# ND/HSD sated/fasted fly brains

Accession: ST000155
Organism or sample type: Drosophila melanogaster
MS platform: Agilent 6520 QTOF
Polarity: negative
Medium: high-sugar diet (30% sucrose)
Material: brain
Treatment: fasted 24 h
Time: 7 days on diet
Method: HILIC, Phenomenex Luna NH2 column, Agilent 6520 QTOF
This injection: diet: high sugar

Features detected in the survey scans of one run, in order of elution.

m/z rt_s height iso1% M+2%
249.026 294 1.1e3 - -
366.266 295 8.9e2 - -
309.154 296 9.1e2 - -
352.854 297 7.2e2 - -
292.889 298 1.1e3 - -
339.210 298 8.9e2 - -
337.900 298 7.3e2 - -
457.229 299 1.9e3 38 -
209.082 299 1.6e3 - -
383.223 299 1.2e3 - -
330.976 299 6.8e2 - -
323.254 300 1.8e3 - -
176.927 300 8.5e2 - -
417.205 301 1.1e3 37 -
367.246 302 2.0e3 - -
958.972 302 1.0e3 - -
589.516 302 9.8e2 - -
335.900 302 7.5e2 - -
807.990 302 7.4e2 - -
288.911 302 6.9e2 - -
401.233 303 1.9e3 33 -
194.939 303 1.5e3 - -
417.211 303 1.1e3 - -
253.020 303 8.3e2 - -
882.524 303 7.9e2 - -
295.257 303 6.7e2 - -
447.133 303 6.6e2 - -
435.082 303 6.3e2 - -
293.175 304 6.9e2 - -
285.424 305 8.2e2 - -
688.538 305 6.5e2 - -
509.351 306 1.3e3 - -
233.046 306 9.5e2 - -
416.327 306 8.1e2 - -
458.229 306 6.6e2 - -
495.335 307 1.4e3 - -
589.521 307 8.9e2 53 -
261.061 307 8.0e2 - -
295.140 307 7.5e2 - -
261.056 308 9.2e2 - -
363.247 310 1.2e3 - -
378.237 311 1.5e3 - -
254.904 311 8.5e2 - -
186.971 311 6.5e2 - -
968.995 312 7.4e2 - -
917.481 313 7.7e2 - -
830.493 313 6.9e2 - -
210.917 314 1.3e3 - -
186.973 314 9.3e2 - -
215.039 314 7.5e2 - -
884.534 314 6.9e2 - -
455.210 314 6.3e2 - -
330.914 317 6.9e2 - -
321.216 318 1.4e3 - -
271.252 318 8.2e2 - -
173.077 318 6.3e2 - -
883.528 319 1.4e3 - -
280.386 319 9.2e2 - -
849.549 319 7.6e2 - -
261.060 319 7.1e2 - -
376.224 320 1.4e3 - -
339.215 320 1.3e3 - -
235.180 320 1.2e3 - -
917.482 320 8.7e2 - -
307.227 320 7.6e2 - -
865.564 321 1.1e3 - -
846.538 321 7.5e2 - -
268.236 321 7.2e2 - -
247.047 322 1.5e3 - -
467.304 322 7.7e2 - -
317.248 322 6.7e2 - -
1176.237 322 6.5e2 - -
355.189 323 7.6e2 - -
848.561 323 7.0e2 - -
429.197 323 6.9e2 - -
897.488 324 1.5e3 62 -
235.183 324 1.1e3 - -
295.226 324 1.1e3 - -
361.233 324 8.5e2 - -
481.316 324 8.4e2 - -
941.520 324 7.7e2 - -
919.487 325 7.8e2 - -
896.480 325 6.4e2 - -
847.550 326 1.4e3 - -
838.549 327 1.3e3 39 -
150.933 327 7.6e2 - -
881.025 327 7.3e2 - -
940.511 327 7.0e2 - -
389.178 327 6.8e2 - -
239.072 328 6.6e2 - -
884.523 328 6.3e2 - -
258.242 329 1.2e3 - -
899.499 329 8.6e2 - -
388.297 330 8.4e2 - -
338.236 330 7.0e2 - -
821.527 330 6.6e2 - -
373.202 331 1.7e3 - -
112.984 331 9.0e2 - -
917.489 331 8.4e2 - -
350.208 332 7.5e2 - -
